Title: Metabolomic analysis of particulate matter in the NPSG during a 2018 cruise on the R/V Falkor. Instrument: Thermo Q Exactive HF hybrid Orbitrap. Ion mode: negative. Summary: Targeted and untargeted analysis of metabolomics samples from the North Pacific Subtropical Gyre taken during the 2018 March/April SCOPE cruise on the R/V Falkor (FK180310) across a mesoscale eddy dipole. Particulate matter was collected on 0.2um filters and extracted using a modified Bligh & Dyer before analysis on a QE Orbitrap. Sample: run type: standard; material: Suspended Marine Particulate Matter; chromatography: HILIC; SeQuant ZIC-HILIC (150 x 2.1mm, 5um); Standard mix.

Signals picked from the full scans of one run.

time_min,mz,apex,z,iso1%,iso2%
0.13,141.055,1.1e5,-,-,-
0.13,94.993,1.1e5,-,-,-
0.15,185.118,5.9e5,-,-,-
0.15,241.217,5.7e5,-,-,-
0.15,128.034,5.6e5,-,-,-
0.15,213.149,5.4e5,-,-,-
0.15,331.000,4.6e5,-,-,-
0.15,129.055,4.6e5,-,-,-
0.15,323.169,3.4e5,-,-,-
0.15,91.021,3.3e5,-,-,-
0.15,159.102,3.1e5,-,-,-
0.15,309.154,3.0e5,-,-,-
0.15,201.113,2.8e5,-,-,-
0.15,180.989,1.9e5,-,-,-
0.15,183.102,1.9e5,-,-,-
0.15,127.075,1.7e5,-,-,-
0.15,145.086,1.5e5,-,-,-
0.15,169.086,1.3e5,-,-,-
0.15,125.060,1.0e5,-,-,-
0.16,158.008,1.0e5,-,-,-
0.18,82.953,5.2e5,-,-,-
0.18,84.950,2.3e5,-,-,-
0.18,227.373,2.3e5,-,-,-
0.18,146.024,2.0e5,-,-,-
0.18,141.001,1.9e5,-,-,-
0.19,80.964,6.6e5,-,-,-
0.19,247.119,1.2e5,-,-,-
0.21,60.957,2.8e5,-,-,-
0.21,241.108,1.8e5,-,-,-
0.22,60.966,2.4e5,-,-,-
0.22,61.027,2.1e5,-,-,-
0.22,303.145,1.4e5,-,-,-
0.22,216.854,1.1e5,-,-,-
0.24,405.213,1.3e5,-,-,-
0.24,245.140,1.3e5,-,-,-
0.25,60.967,4.4e5,-,-,-
0.25,60.870,4.0e5,-,-,-
0.25,61.009,1.7e5,-,-,-
0.25,157.015,1.7e5,-,-,-
0.25,60.974,1.3e5,-,-,-
0.27,121.051,7.6e5,-,-,-
0.27,130.040,7.4e5,-,-,-
0.27,175.062,3.5e5,-,-,-
0.27,96.056,2.7e5,-,-,-
0.27,202.073,2.4e5,-,-,-
0.27,190.073,1.9e5,-,-,-
0.27,89.013,1.1e5,-,-,-
0.27,188.057,1.1e5,-,-,-
0.28,227.368,2.1e5,-,-,-
0.28,117.055,1.3e5,-,-,-
0.33,149.994,3.4e5,-,-,-
0.33,136.076,1.3e5,-,-,-
0.33,247.119,1.2e5,-,-,-
0.35,117.091,1.7e5,-,-,-
0.36,60.870,4.6e5,-,-,-
0.36,61.027,2.4e5,-,-,-
0.36,214.080,2.3e5,-,-,-
0.39,60.983,6.4e5,-,-,-
0.41,227.361,1.8e5,-,-,-
0.41,60.974,1.4e5,-,-,-
0.46,285.135,1.1e5,-,-,-
0.47,97.065,1.8e5,-,-,-
0.47,373.187,1.2e5,-,-,-
0.47,331.177,1.2e5,-,-,-
0.47,74.024,1.2e5,-,-,-
0.49,172.062,3.3e5,-,-,-
0.49,133.040,2.1e5,-,-,-
0.49,108.019,1.8e5,-,-,-
0.49,116.024,1.7e5,-,-,-
0.49,134.071,1.7e5,-,-,-
0.49,200.094,1.5e5,-,-,-
0.49,227.093,1.1e5,-,-,-
0.49,205.072,1.0e5,-,-,-
0.49,94.004,1.0e5,-,-,-
0.50,60.979,1.3e5,-,-,-
0.52,61.004,1.8e5,-,-,-
0.52,61.009,1.5e5,-,-,-
0.53,111.055,4.1e5,-,-,-
0.53,225.089,1.8e5,-,-,-
0.53,60.974,1.6e5,-,-,-
0.53,61.010,1.5e5,-,-,-
0.53,135.067,1.2e5,-,-,-
0.53,84.027,1.1e5,-,-,-
0.53,135.030,1.1e5,-,-,-
0.55,120.056,7.6e5,-,-,-
0.55,130.040,6.1e5,-,-,-
0.55,157.051,6.0e5,-,-,-
0.55,148.051,5.6e5,-,-,-
0.55,65.013,5.6e5,-,-,-
0.55,134.035,5.4e5,-,-,-
0.55,150.066,5.1e5,-,-,-
0.55,146.071,3.6e5,-,-,-
0.55,147.067,3.5e5,-,-,-
0.55,124.051,3.1e5,-,-,-
0.55,210.078,2.7e5,-,-,-
0.55,227.356,2.0e5,-,-,-
0.55,191.093,2.0e5,-,-,-
0.55,119.060,1.6e5,-,-,-
0.55,164.046,1.5e5,-,-,-
0.55,96.008,1.5e5,-,-,-
0.55,156.056,1.4e5,-,-,-
0.55,184.062,1.4e5,-,-,-
0.55,143.915,1.2e5,-,-,-
0.55,138.030,1.2e5,-,-,-
0.55,150.030,1.2e5,-,-,-
0.55,174.067,1.1e5,-,-,-
0.55,166.061,1.0e5,-,-,-
0.56,249.970,3.4e5,-,-,-
0.56,315.145,1.9e5,-,-,-
0.58,60.870,5.0e5,-,-,-
0.58,280.265,1.1e5,-,-,-
0.59,166.054,7.1e5,-,-,-
0.59,331.140,1.2e5,-,-,-
0.61,199.097,1.4e5,-,-,-
0.64,94.029,1.2e5,-,-,-
0.64,245.140,1.2e5,-,-,-
0.64,277.166,1.0e5,-,-,-
0.65,64.000,1.5e5,-,-,-
0.67,60.967,5.3e5,-,-,-
0.67,227.351,2.0e5,-,-,-
0.67,257.140,1.3e5,-,-,-
0.70,239.106,1.0e5,-,-,-
0.75,144.056,3.2e5,-,-,-
0.75,61.004,1.7e5,-,-,-
0.75,136.076,1.2e5,-,-,-
0.76,121.051,6.5e5,-,-,-
0.76,131.035,6.4e5,-,-,-
0.76,157.051,5.6e5,-,-,-
0.76,133.051,5.6e5,-,-,-
0.76,61.027,2.8e5,-,-,-
0.76,164.046,2.1e5,-,-,-
0.76,119.024,1.7e5,-,-,-
0.76,191.093,1.1e5,-,-,-
0.78,61.017,5.1e5,-,-,-
0.78,229.145,1.4e5,-,-,-
0.79,285.135,1.0e5,-,-,-
0.81,227.345,1.8e5,-,-,-
0.82,108.056,2.0e5,-,-,-
0.82,195.905,2.0e5,-,-,-
0.82,89.013,1.6e5,-,-,-
0.82,161.046,1.3e5,-,-,-
0.82,111.044,1.1e5,-,-,-
0.82,247.119,1.0e5,-,-,-
0.84,263.114,1.6e5,-,-,-
0.84,61.009,1.4e5,-,-,-
0.84,61.006,1.3e5,-,-,-
0.85,61.010,1.4e5,-,-,-
0.85,246.930,1.1e5,-,-,-
0.87,171.067,7.1e5,-,-,-
0.87,65.013,6.7e5,-,-,-
0.87,118.040,6.7e5,-,-,-
0.87,136.051,6.6e5,-,-,-
0.87,147.067,5.0e5,-,-,-
0.87,198.078,3.0e5,-,-,-
0.87,187.062,2.8e5,-,-,-
0.87,216.089,2.3e5,-,-,-
0.87,183.067,1.9e5,-,-,-
0.87,135.055,1.7e5,-,-,-
0.87,60.974,1.7e5,-,-,-
0.87,184.007,1.1e5,-,-,-
0.88,127.039,2.6e5,-,-,-
0.88,157.015,1.5e5,-,-,-
0.88,80.011,1.2e5,-,-,-
0.90,287.114,1.2e5,-,-,-
0.91,331.141,1.1e5,-,-,-
0.93,60.870,5.2e5,-,-,-
0.93,227.340,1.8e5,-,-,-
0.94,133.040,1.6e5,-,-,-
0.94,165.019,9.9e4,-,-,-
0.94,329.161,9.8e4,-,-,-
0.96,123.019,1.3e5,-,-,-
0.97,133.059,1.3e5,-,-,-
0.97,305.125,1.2e5,-,-,-
0.99,239.140,1.4e5,-,-,-
1.00,278.133,1.2e5,-,-,-
1.02,141.001,1.1e5,-,-,-
1.03,92.049,1.1e5,-,-,-
1.05,118.040,5.3e5,-,-,-
1.05,90.009,1.8e5,-,-,-
1.05,246.930,1.5e5,-,-,-
1.05,303.145,1.4e5,-,-,-
1.05,174.078,1.2e5,-,-,-
1.08,135.067,1.3e5,-,-,-
1.10,171.067,6.7e5,-,-,-
1.10,216.089,2.1e5,-,-,-
1.10,213.089,2.1e5,-,-,-
1.10,183.067,1.9e5,-,-,-
1.10,202.073,1.9e5,-,-,-
1.10,225.089,1.9e5,-,-,-
1.10,164.082,1.6e5,-,-,-
1.10,160.051,1.3e5,-,-,-
1.10,61.009,1.2e5,-,-,-
1.10,280.265,1.1e5,-,-,-
1.11,157.086,1.5e5,-,-,-
1.11,123.044,9.8e4,-,-,-
1.13,61.017,4.6e5,-,-,-
1.13,257.140,1.1e5,-,-,-
1.13,301.130,1.1e5,-,-,-
1.14,60.967,4.5e5,-,-,-
1.14,119.060,1.6e5,-,-,-
